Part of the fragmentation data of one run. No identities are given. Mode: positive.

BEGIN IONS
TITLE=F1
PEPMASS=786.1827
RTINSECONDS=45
159.0000 1
243.0178 3
261.0284 8
279.0268 2
282.0149 3
321.0630 8
381.0728 16
381.0870 2
441.0973 2
444.0333 7
444.0672 100
603.1368 3
723.1757 20
786.1831 44
END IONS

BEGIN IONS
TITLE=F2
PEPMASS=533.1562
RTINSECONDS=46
85.0284 10
97.0320 8
127.0376 20
152.0219 13
158.9902 10
159.0009 10
182.0391 26
191.0353 28
191.0545 7
201.0088 8
243.0192 17
261.0287 35
272.0623 22
281.0687 41
344.0600 20
362.0828 13
362.1008 100
381.0774 8
END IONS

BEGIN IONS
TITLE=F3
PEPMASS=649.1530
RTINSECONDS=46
85.0326 6
163.0616 25
243.0175 3
261.0234 7
277.0171 3
307.0372 7
325.1116 4
337.0438 8
367.0533 20
469.0940 13
619.1345 57
649.1476 100
END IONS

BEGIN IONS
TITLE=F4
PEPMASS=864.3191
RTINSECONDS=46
85.0276 5
127.0409 3
145.0518 20
163.0592 57
204.0841 43
289.0925 7
325.1104 100
343.1236 33
505.1411 18
522.1996 31
END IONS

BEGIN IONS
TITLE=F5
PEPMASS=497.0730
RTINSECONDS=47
158.9995 5
170.9955 5
243.0164 12
261.0245 10
381.0660 4
417.0388 12
417.0559 8
444.0589 100
444.0814 6
END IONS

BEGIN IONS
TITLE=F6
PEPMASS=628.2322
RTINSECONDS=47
85.0297 13
97.0279 8
103.0399 4
109.0279 5
127.0378 16
145.0481 53
163.0600 100
180.0830 4
181.0714 8
269.0912 9
286.1110 71
289.1013 3
325.1113 55
360.1566 75
381.0826 2
527.1553 7
565.1089 7
END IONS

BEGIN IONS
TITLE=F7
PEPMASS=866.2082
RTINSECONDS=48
163.0565 11
282.0008 5
325.1087 23
327.1205 21
365.0992 12
444.0626 100
444.0862 6
723.1663 11
786.1518 18
786.1974 72
END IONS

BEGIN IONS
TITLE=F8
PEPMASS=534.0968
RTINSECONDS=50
98.9777 9
170.9962 9
183.0007 6
201.0059 14
243.0097 2
243.0204 13
261.0284 22
268.8933 6
279.0380 1
282.0188 7
313.0223 2
363.0965 2
365.1098 5
381.0762 13
444.0643 100
471.0816 9
479.0334 6
515.1206 8
END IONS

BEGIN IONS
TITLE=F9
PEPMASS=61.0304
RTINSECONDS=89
42.0319 2
43.0201 100
43.0380 27
44.0157 14
44.9992 11
END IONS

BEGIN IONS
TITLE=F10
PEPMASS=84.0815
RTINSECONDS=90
41.0413 33
42.0362 100
43.0590 12
53.0046 7
END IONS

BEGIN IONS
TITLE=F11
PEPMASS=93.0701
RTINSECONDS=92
44.9829 13
46.9997 3
47.0147 5
50.0169 24
51.0250 53
52.0351 4
56.9657 22
65.0381 8
74.0148 3
74.9284 2
75.0229 7
75.0335 5
77.0395 100
78.0492 18
91.0554 40
93.0696 13
END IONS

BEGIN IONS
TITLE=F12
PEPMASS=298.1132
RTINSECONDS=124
46.0680 4
87.0460 8
119.0316 3
136.0632 100
149.0441 20
166.0744 14
177.0422 29
180.0539 15
194.0696 55
208.0832 6
210.9786 12
249.9897 50
266.0847 16
266.0952 13
END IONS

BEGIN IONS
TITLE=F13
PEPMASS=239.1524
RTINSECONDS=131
45.0352 11
45.0409 4
89.0618 100
END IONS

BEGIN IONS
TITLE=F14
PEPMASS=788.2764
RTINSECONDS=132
115.0505 2
599.1451 5
753.2312 12
771.2431 100
771.2917 9
END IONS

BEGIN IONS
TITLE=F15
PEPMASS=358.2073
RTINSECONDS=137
80.0506 100
140.0037 10
200.0896 35
341.1070 23
END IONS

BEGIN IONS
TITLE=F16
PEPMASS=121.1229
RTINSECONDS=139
41.0418 93
43.0568 100
77.0404 3
80.0488 8
84.9589 5
93.0670 3
END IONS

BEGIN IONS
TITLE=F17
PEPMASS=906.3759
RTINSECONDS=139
177.0766 100
353.1330 20
353.1476 13
353.1622 20
END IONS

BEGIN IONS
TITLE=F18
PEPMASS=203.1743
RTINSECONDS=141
46.0677 65
53.0412 6
55.9357 4
70.0367 10
71.9282 15
71.9515 15
79.0513 8
83.9892 5
84.0475 5
84.9617 40
96.9993 14
101.9492 100
103.0574 6
112.0405 6
127.0111 10
141.0882 14
162.0043 7
171.0209 23
END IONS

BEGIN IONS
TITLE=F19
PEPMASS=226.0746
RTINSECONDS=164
56.9672 15
71.9516 2
71.9576 4
79.0564 2
79.9805 6
79.9868 3
81.9597 6
84.9592 9
91.0513 2
156.8798 3
166.0866 3
182.0884 24
194.0415 6
208.0623 70
226.0746 100
END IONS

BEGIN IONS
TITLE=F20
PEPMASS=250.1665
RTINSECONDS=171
43.0218 25
46.0675 100
67.0578 12
69.0743 17
84.9615 9
92.0607 5
93.0731 5
95.0856 34
101.0581 23
141.0896 6
233.1738 23
233.1829 8
END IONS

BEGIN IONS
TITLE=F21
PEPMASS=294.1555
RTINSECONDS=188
43.0237 12
45.0419 5
46.0691 7
69.0365 76
80.0530 19
84.9596 2
87.0460 100
101.0611 11
105.0555 39
140.9159 6
155.0702 12
173.0802 52
191.0902 18
END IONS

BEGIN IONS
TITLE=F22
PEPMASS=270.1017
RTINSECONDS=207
81.9602 3
84.9601 8
89.0593 5
97.9881 12
105.0701 3
109.9881 4
123.0072 6
166.0475 34
183.0714 30
194.0462 3
194.0870 14
196.0624 7
205.0535 5
206.0857 6
220.0652 12
222.0813 5
224.0953 100
242.1089 8
END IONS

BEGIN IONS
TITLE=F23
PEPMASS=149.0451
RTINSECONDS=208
43.0045 3
44.9808 5
45.0177 8
46.9977 5
61.0136 8
65.0405 60
71.0319 6
73.0475 22
74.0191 4
75.0267 27
77.0397 6
84.9585 9
86.9739 3
91.0531 6
93.0346 21
115.0025 55
121.0275 31
133.0139 100
END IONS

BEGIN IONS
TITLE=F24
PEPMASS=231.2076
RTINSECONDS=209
46.0682 100
55.0561 7
56.9653 10
81.0714 16
84.9577 41
91.0534 13
98.9790 31
156.8855 11
169.1243 29
186.1549 24
END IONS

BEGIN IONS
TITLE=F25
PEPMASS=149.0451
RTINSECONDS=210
43.0032 5
45.0166 7
46.9951 4
65.0423 9
71.0310 7
73.0465 27
75.0275 35
91.0574 5
93.0319 9
102.9634 5
114.9648 2
115.0037 72
121.0298 7
133.0121 100
END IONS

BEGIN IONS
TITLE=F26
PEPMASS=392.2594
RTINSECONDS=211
69.0748 7
86.0985 92
87.0443 58
114.1311 6
120.0803 49
121.0294 9
149.0242 100
150.0280 55
167.0357 22
186.1488 55
199.1798 53
199.1901 8
227.1703 38
233.1607 21
279.1769 14
293.1185 10
357.0736 32
392.2620 88
END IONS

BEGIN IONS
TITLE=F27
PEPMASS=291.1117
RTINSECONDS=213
59.0515 14
66.9853 7
84.9604 13
84.9984 11
87.0464 17
101.0598 26
106.0634 11
111.0120 57
113.0278 76
120.0804 12
157.0545 65
159.0888 8
201.0794 79
245.1019 44
245.1109 37
246.2154 14
274.2156 100
291.1146 31
END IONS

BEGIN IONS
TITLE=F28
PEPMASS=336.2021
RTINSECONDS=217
46.0689 100
69.0331 6
80.0521 5
84.9621 4
87.0428 7
101.0604 11
119.0734 7
127.9590 7
187.0959 4
213.0711 9
215.9227 7
233.9398 14
336.2014 20
END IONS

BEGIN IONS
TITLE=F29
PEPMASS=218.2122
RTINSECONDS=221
41.0399 12
70.0644 49
88.0786 82
106.0876 100
END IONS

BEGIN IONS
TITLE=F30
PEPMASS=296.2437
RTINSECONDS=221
45.0380 5
46.0684 100
55.0551 2
57.0793 2
89.0599 11
133.0873 12
145.1176 2
149.0217 5
161.0770 5
251.1822 19
END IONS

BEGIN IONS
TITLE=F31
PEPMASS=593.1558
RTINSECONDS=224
73.0446 2
185.1334 5
221.0859 17
266.9973 12
281.0517 6
293.0824 8
326.9550 9
339.2618 7
355.0718 100
473.1542 11
479.1334 11
557.2952 9
END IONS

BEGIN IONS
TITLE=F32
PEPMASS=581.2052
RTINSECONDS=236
137.0605 33
165.0602 17
179.0602 18
205.0433 43
205.0558 33
218.0939 10
221.0926 20
295.1001 11
307.0922 64
325.1052 12
335.0939 18
340.0844 18
340.0992 18
355.1140 19
367.1199 67
370.1358 19
385.1274 62
581.2050 100
END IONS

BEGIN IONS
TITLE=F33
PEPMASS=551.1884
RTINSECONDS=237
133.0648 36
157.0633 14
173.0631 9
175.0406 17
219.0719 20
223.0604 49
233.0818 14
262.0720 8
264.0765 13
292.0705 11
295.0952 16
310.0744 31
322.0851 16
325.1070 69
337.1116 38
355.1028 14
355.1201 21
551.1948 100
END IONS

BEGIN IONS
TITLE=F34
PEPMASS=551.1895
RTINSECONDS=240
133.0643 41
167.0683 16
180.0761 12
201.0551 13
219.0813 16
221.0849 10
223.0610 27
277.0827 16
293.0799 15
295.0963 12
309.0761 21
310.0826 24
311.0900 14
322.0831 11
325.1027 51
337.1018 34
355.1137 28
551.1901 100
END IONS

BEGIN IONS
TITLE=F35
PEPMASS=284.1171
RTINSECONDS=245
45.0361 6
56.9665 4
73.0281 11
81.0721 1
89.0628 7
96.9972 2
109.9942 3
137.0278 15
163.0468 4
180.0669 15
182.0816 7
197.0800 2
218.0830 18
236.0927 11
238.1079 100
239.1563 12
END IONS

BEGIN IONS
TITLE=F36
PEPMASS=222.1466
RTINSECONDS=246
46.0672 6
55.9364 10
56.9644 10
82.0128 8
84.9614 30
85.9696 17
98.9707 18
101.9492 23
136.0124 16
138.9537 5
143.9731 6
148.9498 11
164.9905 6
180.9108 19
191.0055 26
194.1032 19
207.1099 27
222.1437 100
END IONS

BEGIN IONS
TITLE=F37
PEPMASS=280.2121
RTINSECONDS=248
46.0677 44
57.0751 12
58.0759 5
65.0403 2
69.0701 3
72.9396 6
81.0294 2
93.0351 11
102.9498 5
117.9331 3
121.0285 16
122.0321 3
149.0243 100
150.0261 80
245.1681 4
END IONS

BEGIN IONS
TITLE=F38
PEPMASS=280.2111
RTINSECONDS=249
41.0434 1
41.0489 1
46.0672 36
46.0737 5
65.0404 3
66.0426 2
73.0326 7
93.0342 7
94.0369 4
121.0289 13
122.0294 5
135.9439 4
149.0226 100
150.0252 93
END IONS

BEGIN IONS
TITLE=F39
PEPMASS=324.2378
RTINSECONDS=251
46.0685 100
55.0545 8
59.0522 10
91.0558 4
93.0724 9
115.0778 5
117.0682 10
130.9781 3
149.0206 44
289.1836 15
306.1956 4
307.2012 8
END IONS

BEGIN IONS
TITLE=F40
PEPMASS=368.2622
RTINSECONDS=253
46.0689 100
59.0531 15
84.9595 4
101.0596 46
105.0727 7
217.1565 14
220.8748 54
223.1332 14
226.0819 15
277.0986 16
350.2412 18
END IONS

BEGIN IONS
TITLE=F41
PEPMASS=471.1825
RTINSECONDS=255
279.0487 7
281.0941 55
385.1371 4
385.1505 18
471.1768 100
END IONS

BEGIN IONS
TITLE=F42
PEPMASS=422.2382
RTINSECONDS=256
46.0688 100
162.0645 5
205.1085 11
259.1162 6
291.1347 14
306.9944 7
422.2422 99
END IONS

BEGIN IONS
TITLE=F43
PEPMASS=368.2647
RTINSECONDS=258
43.0217 17
46.0686 77
84.9583 6
101.0597 39
101.0708 20
105.0717 13
144.0866 23
150.0757 16
157.0680 33
222.1406 19
238.1412 30
252.1383 10
268.1574 43
297.2225 22
305.1768 46
350.2315 55
368.2616 100
END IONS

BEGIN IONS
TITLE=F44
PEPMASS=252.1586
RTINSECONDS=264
41.0439 2
43.0208 2
45.0366 16
45.0494 4
46.0678 10
57.0737 6
73.0305 100
81.0319 3
89.0616 38
101.0596 5
101.1001 2
109.0288 8
119.1109 4
133.0926 2
151.0935 3
151.1029 4
196.0677 8
207.1553 26
END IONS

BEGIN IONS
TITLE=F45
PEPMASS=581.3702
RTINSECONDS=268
100.1120 16
148.1122 74
151.0375 5
241.1804 5
261.1941 9
289.1877 11
289.1991 4
293.1872 4
416.2698 5
416.2964 100
441.1227 2
521.1841 5
581.3748 17
END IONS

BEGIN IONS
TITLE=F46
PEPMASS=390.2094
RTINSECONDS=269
46.0685 34
73.0521 35
105.0702 28
131.0491 26
133.0645 31
145.0674 22
147.0800 11
155.0705 34
173.0753 33
208.0363 10
210.1219 7
213.1373 26
268.9942 11
269.0069 15
336.1824 33
355.0584 51
355.0699 25
373.1938 100
END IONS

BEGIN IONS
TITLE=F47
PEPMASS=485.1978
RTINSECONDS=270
119.0457 6
293.0286 52
308.0698 40
351.0835 91
351.1030 19
383.1094 100
383.1298 45
383.1469 50
385.1401 50
425.0745 11
END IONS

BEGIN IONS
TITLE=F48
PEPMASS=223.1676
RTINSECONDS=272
67.0551 16
73.0470 7
84.9587 12
93.0719 8
105.0716 8
109.1000 20
118.9989 30
119.0848 13
121.0270 16
121.0613 7
123.0869 16
145.1040 6
149.0221 31
162.9710 21
164.9823 16
191.0002 84
207.0298 100
208.9954 7
END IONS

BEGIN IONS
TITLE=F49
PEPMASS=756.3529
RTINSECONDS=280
178.1353 5
323.1374 14
653.3083 5
712.3690 100
756.3430 43
END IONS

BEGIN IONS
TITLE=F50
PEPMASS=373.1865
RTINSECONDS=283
55.0575 18
71.0520 13
73.0472 39
95.0864 41
101.0582 30
109.0974 12
111.0461 29
129.0550 27
159.1110 5
173.0817 68
250.9641 19
252.9661 38
257.1925 26
268.9879 42
269.0018 49
293.2130 14
357.0685 45
373.1913 100
END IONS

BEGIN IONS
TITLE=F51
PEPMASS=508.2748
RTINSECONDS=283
46.0671 18
69.0344 5
87.0470 4
155.0697 9
241.1060 26
259.1147 10
291.1423 10
345.1486 2
377.1808 15
463.2295 8
508.2672 100
END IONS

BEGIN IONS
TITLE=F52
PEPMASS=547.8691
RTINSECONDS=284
72.0840 64
84.0818 22
86.0982 94
129.1020 41
185.1686 63
213.1640 35
230.1478 52
368.2295 26
410.2706 28
442.3056 29
482.8090 23
489.3484 23
497.3515 23
537.3414 24
539.3547 48
539.8457 24
542.3756 24
547.8654 100
END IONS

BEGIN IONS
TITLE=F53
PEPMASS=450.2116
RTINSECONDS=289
77.0406 4
95.0890 2
102.0472 3
149.0936 1
151.0402 4
161.0577 4
162.0676 6
179.0764 5
189.0486 3
194.0667 6
253.0897 3
262.0723 7
281.0808 100
285.1086 12
301.1289 8
313.1019 32
313.1149 10
432.1699 9
END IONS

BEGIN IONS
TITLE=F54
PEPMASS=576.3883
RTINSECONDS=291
86.1010 3
110.0716 12
155.0932 3
178.1320 6
185.1691 4
223.1541 9
227.1708 2
234.1212 6
251.1494 8
279.1411 3
350.2193 8
364.2386 2
378.2147 3
435.3094 3
463.3001 15
477.3286 4
548.3885 2
576.3856 100
END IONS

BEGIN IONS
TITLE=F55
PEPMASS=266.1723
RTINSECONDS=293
67.0531 3
93.0771 10
95.0545 14
196.0639 15
266.1687 100
END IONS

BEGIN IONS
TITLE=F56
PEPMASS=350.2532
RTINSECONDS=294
46.0678 84
58.0679 15
99.0437 38
109.0998 100
121.0699 63
127.9719 87
132.1039 22
133.0668 66
162.1148 73
332.2822 35
END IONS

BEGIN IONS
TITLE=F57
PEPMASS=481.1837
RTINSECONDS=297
105.0769 2
145.1033 2
163.0776 5
180.0712 4
233.1070 3
265.0832 5
291.1009 5
307.0871 2
311.0851 11
312.0976 9
343.1052 4
344.1302 5
481.1848 100
END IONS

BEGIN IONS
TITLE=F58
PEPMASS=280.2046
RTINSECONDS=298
65.0392 2
99.0433 2
100.0456 1
101.0497 2
101.0611 1
121.0321 2
122.0276 4
149.0244 18
150.0267 26
193.0906 7
194.0973 24
195.1050 2
196.1129 2
208.1120 18
250.1642 6
265.1805 10
280.2061 100
END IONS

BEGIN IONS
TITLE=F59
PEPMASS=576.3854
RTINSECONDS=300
73.0307 20
100.1162 16
128.0453 36
166.0598 41
171.1501 51
185.1633 53
199.1884 78
237.1320 24
253.2339 100
312.2371 28
319.2291 56
332.2075 43
332.2183 43
350.2108 44
411.2872 32
411.3044 32
449.3128 17
491.3037 17
END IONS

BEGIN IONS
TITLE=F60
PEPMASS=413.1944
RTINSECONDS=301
100.1138 6
173.0558 4
295.1271 20
330.1844 8
350.1910 11
395.1442 12
413.2006 100
END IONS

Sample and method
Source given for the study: unidentified soil organisms
Acquired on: TripleTOF 5600
Study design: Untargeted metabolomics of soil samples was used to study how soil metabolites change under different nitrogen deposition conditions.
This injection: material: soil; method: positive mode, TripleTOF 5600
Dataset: Nitrogen deposition soil samples
